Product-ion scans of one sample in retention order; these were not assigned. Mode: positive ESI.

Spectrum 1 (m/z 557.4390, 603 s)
strong (>30%): 557.438
medium (5-30%): 264.268 265.271 555.425
weak (<5%): 87.044 141.162 143.086 167.088 179.181 279.191 311.299 401.241 500.277 541.504

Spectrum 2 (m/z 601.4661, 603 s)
strong (>30%): 601.466
medium (5-30%): 127.120 153.080 177.111 264.270 276.209 279.098 294.167 313.298 322.160 393.268 421.267 477.194 539.452

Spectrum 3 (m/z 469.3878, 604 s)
strong (>30%): 469.387
medium (5-30%): 102.089 105.069 120.086 183.079 215.191 249.115 257.262 266.283 350.356 396.191 449.697 463.754 466.799

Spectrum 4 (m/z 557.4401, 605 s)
strong (>30%): 557.438
medium (5-30%): 99.120 272.145 274.192 276.259 365.136 468.734 520.666
weak (<5%): 191.022 242.282 283.177 315.131 448.271 554.506

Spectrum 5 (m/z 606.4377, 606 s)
strong (>30%): 276.160 322.166
medium (5-30%): 175.112 217.123 258.152 304.156 305.159 323.169 388.286 434.292 435.293 546.418 547.421 606.437

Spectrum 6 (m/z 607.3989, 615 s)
strong (>30%): 495.266 605.404
medium (5-30%): 225.078 250.257 268.276 306.138 322.167 434.290 439.209 493.276 496.264 545.401 551.325 552.338

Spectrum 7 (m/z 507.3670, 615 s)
strong (>30%): 505.354 507.365
medium (5-30%): 149.029 149.134 254.251 271.280 337.280 393.224 394.230 395.240 396.148 396.278 473.242 505.422

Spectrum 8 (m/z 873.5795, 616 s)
strong (>30%): 649.424 873.578
medium (5-30%): 87.048 140.954 146.119 284.028 306.134 307.220 339.144 495.263 545.281 813.557 814.550 870.586

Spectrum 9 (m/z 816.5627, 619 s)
strong (>30%): 184.074 816.556
medium (5-30%): 185.076 264.268 265.273 282.284 604.613 605.605 616.602 617.605 634.614 673.618 814.527 814.572

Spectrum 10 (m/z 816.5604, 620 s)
strong (>30%): 184.075 816.561
medium (5-30%): 117.088 120.966 185.076 264.268 265.272 352.350 370.365 616.606 633.587 635.619 643.409 814.540

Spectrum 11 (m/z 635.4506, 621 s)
strong (>30%): 633.436 635.449
medium (5-30%): 157.089 250.254 262.251 264.269 311.312 419.229 488.292 505.309 521.314 522.319 523.325 524.326

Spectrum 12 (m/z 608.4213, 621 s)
strong (>30%): 207.068 225.081 239.054 605.402 606.406 608.422
medium (5-30%): 149.060 179.069 227.090 264.268 433.242 434.261 495.291 547.393

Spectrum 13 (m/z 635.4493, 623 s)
strong (>30%): 633.434 635.453
medium (5-30%): 252.271 264.272 264.312 354.332 363.176 391.173 409.184 411.204 521.304 522.325 523.322 524.323

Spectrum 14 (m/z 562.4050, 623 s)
strong (>30%): 282.280 310.312
medium (5-30%): 281.296 283.283 299.306 309.331 311.309 327.338 328.338 363.177 364.176 560.384 560.392 560.517

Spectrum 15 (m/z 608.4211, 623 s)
strong (>30%): 225.083 226.081 605.403 606.408 608.423
medium (5-30%): 239.055 265.274 383.184 399.259 433.255 435.264 493.276 495.300 545.385

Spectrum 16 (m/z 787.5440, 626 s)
strong (>30%): 184.074 786.011 787.541
medium (5-30%): 185.084 185.115 203.130 323.161 379.201 447.967 676.427 690.610 727.523 728.525 785.514

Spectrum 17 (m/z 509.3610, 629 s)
strong (>30%): 509.362
medium (5-30%): 95.087 98.990 123.080 131.091 161.132 169.932 225.089 228.117 256.264 285.108 334.809 354.810 481.307

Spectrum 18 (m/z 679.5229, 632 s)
strong (>30%): 391.261 677.407
medium (5-30%): 124.116 179.050 292.300 392.262 409.269 424.281 465.330 522.394 568.413 596.497 607.423 679.530

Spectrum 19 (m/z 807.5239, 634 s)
strong (>30%): 184.076 807.524
medium (5-30%): 87.047 120.970 146.095 261.199 309.098 311.122 312.153 360.143 627.535 804.521 805.512 805.584

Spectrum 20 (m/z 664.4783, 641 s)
strong (>30%): 216.142 264.269 440.231 492.325 552.356 662.496 664.479
medium (5-30%): 233.137 334.203 380.209 474.337 496.284 553.355 661.462

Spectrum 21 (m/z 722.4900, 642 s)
strong (>30%): 184.075 249.084 264.271 267.091 577.517 605.550 719.470 720.476 720.677 722.493
medium (5-30%): 183.968 265.271 398.217 542.509

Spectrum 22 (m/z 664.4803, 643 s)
strong (>30%): 264.271 550.374 552.354 662.495 664.477
medium (5-30%): 115.114 135.124 324.150 362.217 492.323 495.267 549.331 554.381 661.483

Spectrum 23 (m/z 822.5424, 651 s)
strong (>30%): 819.540 820.562 822.544
medium (5-30%): 130.164 147.041 265.112 283.123 284.121 313.123 343.157 708.446 756.550 758.556 819.590

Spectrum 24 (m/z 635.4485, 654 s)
strong (>30%): 633.432 635.449
medium (5-30%): 198.117 253.276 264.272 282.286 409.191 521.307 521.382 523.322 524.325 633.551
weak (<5%): 411.201 522.309

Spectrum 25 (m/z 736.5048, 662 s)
strong (>30%): 184.077 185.076 193.086 195.099 221.087 239.096 732.561 733.486 734.491 736.499
medium (5-30%): 257.102 288.234 647.407 673.469

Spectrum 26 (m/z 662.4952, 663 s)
strong (>30%): 662.500
medium (5-30%): 206.052 264.270 296.199 336.187 337.162 420.309 438.252 550.372 551.381 660.648
weak (<5%): 179.098 247.161 276.295

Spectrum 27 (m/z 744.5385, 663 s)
strong (>30%): 744.542
medium (5-30%): 184.071 251.171 267.085 267.313 279.164 308.151 309.153 386.033 606.558 616.556 632.411 687.485 742.517

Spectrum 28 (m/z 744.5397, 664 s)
strong (>30%): 744.539
medium (5-30%): 184.074 235.148 308.152 309.155 572.402 605.552 630.406 632.410 633.408 684.515 685.522 742.526 742.604

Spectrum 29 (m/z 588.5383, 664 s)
strong (>30%): 588.542
medium (5-30%): 103.041 110.056 140.106 228.129 257.081 263.137 264.272 311.300 346.835 413.125 442.444 459.340 585.634

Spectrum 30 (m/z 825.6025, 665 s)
strong (>30%): 295.121 332.148 334.167 350.159 352.179 353.176 464.318 489.317 768.529 825.593
medium (5-30%): 252.316 260.164 284.122 770.553

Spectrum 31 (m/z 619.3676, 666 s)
strong (>30%): 252.272 263.254 264.268 338.343 478.000 540.006 616.574 617.568 619.369
medium (5-30%): 116.073 117.103 132.108 352.955 491.879

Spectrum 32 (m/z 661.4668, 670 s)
strong (>30%): 661.464
medium (5-30%): 125.060 153.097 161.150 166.095 226.149 246.116 308.145 352.256 451.526 477.314 549.337 550.350 658.508

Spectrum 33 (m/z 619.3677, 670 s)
strong (>30%): 558.015 616.571 619.372
medium (5-30%): 81.073 237.302 247.937 262.253 263.257 264.274 282.272 414.003 455.996 477.989 617.586

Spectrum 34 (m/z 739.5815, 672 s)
strong (>30%): 308.151
medium (5-30%): 173.118 262.146 269.102 280.155 290.142 306.137 308.018 309.156 324.144 326.163 438.291 497.284 577.518

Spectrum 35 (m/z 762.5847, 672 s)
strong (>30%): 184.075
medium (5-30%): 101.095 133.085 242.099 245.124 273.198 511.012 643.520 650.461 651.459 661.609 759.589 760.589 762.587

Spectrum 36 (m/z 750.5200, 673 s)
strong (>30%): 251.093 747.500 748.530 750.522
medium (5-30%): 184.074 205.088 253.107 269.104 605.555 637.419 687.479 688.506 689.507 746.542

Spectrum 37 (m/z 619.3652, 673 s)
strong (>30%): 262.255 264.271 351.954 540.006 617.574 619.362
medium (5-30%): 196.211 240.219 273.214 280.264 308.021 573.373 616.576 617.489

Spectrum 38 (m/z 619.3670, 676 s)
strong (>30%): 262.258 264.272 558.017 616.564 619.364
medium (5-30%): 58.071 263.252 285.934 303.261 347.164 351.958 458.462 540.005 617.558

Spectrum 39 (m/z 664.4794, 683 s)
strong (>30%): 225.078 661.469 662.466 664.476
medium (5-30%): 207.066 226.076 297.205 489.327 549.336 550.347 551.344 601.442 603.457 662.627

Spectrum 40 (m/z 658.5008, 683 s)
strong (>30%): 658.500
medium (5-30%): 225.076 434.249 546.376 547.378 656.482
weak (<5%): 179.071 435.255 489.314 544.361 548.380 549.340 601.444 655.493

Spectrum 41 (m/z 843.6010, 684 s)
strong (>30%): 843.602
medium (5-30%): 87.047 175.135 177.195 203.127 229.145 300.160 305.977 346.164 579.456 658.505 762.488 783.583 784.588

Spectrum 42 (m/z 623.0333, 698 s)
strong (>30%): 115.087 237.221 262.247 263.251 264.269 351.303 352.301 369.316 475.992 477.987 540.003 621.410 621.520 623.034

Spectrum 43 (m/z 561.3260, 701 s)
strong (>30%): 310.317 515.319 559.380 559.524 561.326
medium (5-30%): 211.013 227.202 249.159 264.269 282.282 417.277 516.323 529.943 558.494

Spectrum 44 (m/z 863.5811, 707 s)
strong (>30%): 863.583
medium (5-30%): 107.966 200.121 200.167 275.164 276.161 289.827 291.104 311.110 368.185 414.266 435.285 769.949 796.529

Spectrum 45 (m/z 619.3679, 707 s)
strong (>30%): 619.367
medium (5-30%): 87.935 121.069 124.090 262.254 264.270 283.975 290.033 436.107 438.289 477.992 574.371 616.575 617.417

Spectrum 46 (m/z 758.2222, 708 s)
strong (>30%): 184.074 225.047 299.063 359.032
medium (5-30%): 149.045 221.085 281.055 295.109 300.065 355.070 356.074 361.027 429.091 503.112

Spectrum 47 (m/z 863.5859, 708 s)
strong (>30%): 863.576
medium (5-30%): 117.099 200.165 216.932 283.021 291.083 309.096 332.166 360.165 421.196 498.310 801.542 801.602 861.592

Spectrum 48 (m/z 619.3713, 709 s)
strong (>30%): 540.006 619.372
medium (5-30%): 175.025 186.120 209.114 227.163 227.208 234.009 383.032 410.431 421.225 455.993 477.982 608.446

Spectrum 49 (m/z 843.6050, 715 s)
strong (>30%): 843.605
medium (5-30%): 87.046 200.123 215.165 245.922 260.165 261.174 319.213 362.258 635.633 761.597 784.584 785.592 840.627

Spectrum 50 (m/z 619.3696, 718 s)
strong (>30%): 138.906 167.070 211.134 262.251 268.295 372.971 393.972 540.010 557.458 573.353 615.083 615.586 616.572 619.372

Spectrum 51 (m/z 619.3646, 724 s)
strong (>30%): 477.980 558.018 619.370
medium (5-30%): 115.056 242.284 351.011 431.377 470.710 475.986 478.012 491.304 539.345 573.058 585.338

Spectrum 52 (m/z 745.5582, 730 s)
strong (>30%): 745.558
medium (5-30%): 87.050 89.058 111.118 133.090 184.077 264.271 526.283 633.444 634.450 647.604 681.045 690.490 743.656

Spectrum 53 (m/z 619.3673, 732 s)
strong (>30%): 573.358 619.366
medium (5-30%): 84.066 206.979 216.921 262.258 265.950 353.961 413.970 415.977 424.946 463.987 575.465 617.470

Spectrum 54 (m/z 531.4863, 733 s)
strong (>30%): 531.488
medium (5-30%): 107.968 181.120 206.083 214.166 216.921 242.105 279.154 280.141 499.365 511.139 528.574 529.264 529.342

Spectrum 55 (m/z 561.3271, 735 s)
strong (>30%): 516.328 559.385 559.514 561.327
medium (5-30%): 107.968 189.167 205.157 336.145 358.165 401.216 470.314 515.325 558.619 558.811

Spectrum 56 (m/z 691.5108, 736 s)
strong (>30%): 689.493 691.511
medium (5-30%): 467.255 468.371 577.380 579.388 580.388 688.581 689.609
weak (<5%): 182.117 241.066 362.314 366.911 552.508

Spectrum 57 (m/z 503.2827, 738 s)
strong (>30%): 503.281
medium (5-30%): 107.090 117.959 119.008 183.057 198.871 200.022 202.951 284.849 399.244 400.248 421.228 457.280 501.442

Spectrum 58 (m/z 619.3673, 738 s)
strong (>30%): 617.383 617.477 619.366
medium (5-30%): 95.093 187.990 220.079 267.947 277.171 312.293 414.956 439.883 515.304 540.013 559.012

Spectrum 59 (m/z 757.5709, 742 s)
strong (>30%): 184.075 757.569
medium (5-30%): 226.965 239.098 281.051 299.064 356.073 359.030 415.036 429.085 503.111 504.112 575.425 645.445

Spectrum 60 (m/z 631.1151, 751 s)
strong (>30%): 560.500 561.507
medium (5-30%): 107.968 123.116 260.169 328.337 473.276 480.835 514.001 560.440 562.499 563.543 629.310 629.558

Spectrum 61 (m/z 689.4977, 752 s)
strong (>30%): 560.502 561.502 577.383 689.495
medium (5-30%): 115.082 157.118 241.071 460.320 466.963 484.448 578.364 591.382 685.598 686.666

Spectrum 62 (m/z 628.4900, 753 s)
strong (>30%): 560.503 561.508
medium (5-30%): 81.073 83.088 115.087 341.370 351.298 352.284 370.318 372.335 560.449 560.564 562.508
weak (<5%): 237.232

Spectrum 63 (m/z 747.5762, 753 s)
strong (>30%): 745.570 747.577
medium (5-30%): 87.040 123.043 142.948 184.072 200.124 218.115 241.067 553.805 560.504 634.423 636.454 637.470

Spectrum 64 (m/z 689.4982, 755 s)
strong (>30%): 560.501 561.504 689.495
medium (5-30%): 94.065 141.091 143.110 183.222 191.166 244.074 318.213 545.435 577.379 686.463 687.531

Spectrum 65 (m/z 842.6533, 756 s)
strong (>30%): 842.641
medium (5-30%): 197.118 225.101 241.068 247.027 261.179 279.089 308.051 370.386 639.469 645.632 694.952 779.522 840.649

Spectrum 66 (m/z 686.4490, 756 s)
strong (>30%): 560.505 561.505 562.510
medium (5-30%): 101.075 117.054 118.093 221.040 285.004 371.239 387.304 545.347 577.370 644.526 668.556

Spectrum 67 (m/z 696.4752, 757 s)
strong (>30%): 560.503 561.501 694.625
medium (5-30%): 115.073 142.953 157.165 218.123 256.164 350.230 463.306 551.486 559.629 560.582 562.508

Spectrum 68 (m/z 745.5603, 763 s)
strong (>30%): 605.545 745.558
medium (5-30%): 132.108 141.131 175.135 175.172 200.123 241.076 261.170 287.182 306.023 576.485 603.545 674.605

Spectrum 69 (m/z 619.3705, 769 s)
strong (>30%): 227.991 234.191 560.493 561.507 616.584 617.466 619.370
medium (5-30%): 123.116 226.974 319.316 359.212 506.351 559.479 573.363

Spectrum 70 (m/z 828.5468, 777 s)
strong (>30%): 165.113 166.100
medium (5-30%): 90.876 122.057 124.082 127.049 162.103 167.104 215.151 430.097 630.617 648.635 664.463 685.438

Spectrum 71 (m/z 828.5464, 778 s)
strong (>30%): 166.100
medium (5-30%): 107.067 109.105 124.088 124.113 163.096 165.114 167.103 168.107 264.263 281.051 493.053 685.432 686.435

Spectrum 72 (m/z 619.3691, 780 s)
strong (>30%): 117.015 137.073 259.311 264.280 268.990 330.029 349.279 478.000 535.191 540.022 558.020 573.374 617.438 619.370

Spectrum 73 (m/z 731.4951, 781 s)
strong (>30%): 686.442 687.443
medium (5-30%): 685.444 686.572 688.450
weak (<5%): 125.002 184.073 475.169 591.502 639.856 687.523 689.451 705.456

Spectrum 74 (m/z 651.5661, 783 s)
strong (>30%): 115.088 264.270 265.272
medium (5-30%): 80.055 252.277 253.272 254.290 282.280 283.284 378.319 389.253 396.242 413.342 648.560

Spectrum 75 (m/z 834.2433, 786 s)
strong (>30%): 184.074 239.095 299.061 301.059 355.073 356.071 357.074 429.086
medium (5-30%): 166.100 173.079 221.083 286.018 763.496 831.683

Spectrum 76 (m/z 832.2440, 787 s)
strong (>30%): 166.100 167.100 184.075 299.061 355.073
medium (5-30%): 167.054 170.160 185.077 241.096 281.053 356.074 359.034 415.042 762.504

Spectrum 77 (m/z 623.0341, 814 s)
strong (>30%): 477.991 540.006 558.023 623.032
medium (5-30%): 125.995 290.927 331.962 351.959 393.970 413.980 415.975 455.985 457.988 475.994

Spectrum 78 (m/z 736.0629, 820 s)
strong (>30%): 644.014
medium (5-30%): 115.035 203.070 228.976 325.386 341.157 506.763 547.162 551.701 578.296 630.077 644.857 645.022 648.203

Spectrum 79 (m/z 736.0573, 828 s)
strong (>30%): 644.009
medium (5-30%): 115.036 198.115 347.912 383.977 446.369 449.828 481.210 490.921 520.802 526.807 644.082 645.018 645.139

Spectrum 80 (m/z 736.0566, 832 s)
strong (>30%): 115.038 644.012 645.004
medium (5-30%): 354.959 452.772 489.342 489.760 508.751 519.827 569.809 570.763 590.241 622.019 643.228

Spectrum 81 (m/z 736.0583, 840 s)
strong (>30%): 644.014
medium (5-30%): 115.037 167.021 535.875 553.364 554.688 556.792 561.855 573.706 576.786 578.755 616.894 644.141 645.010

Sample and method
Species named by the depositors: Homo sapiens
Instrument: maXis
Preparation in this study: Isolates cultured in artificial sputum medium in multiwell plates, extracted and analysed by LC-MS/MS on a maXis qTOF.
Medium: artificial sputum medium
Material: culture
Dataset: CF Strains ASM Media
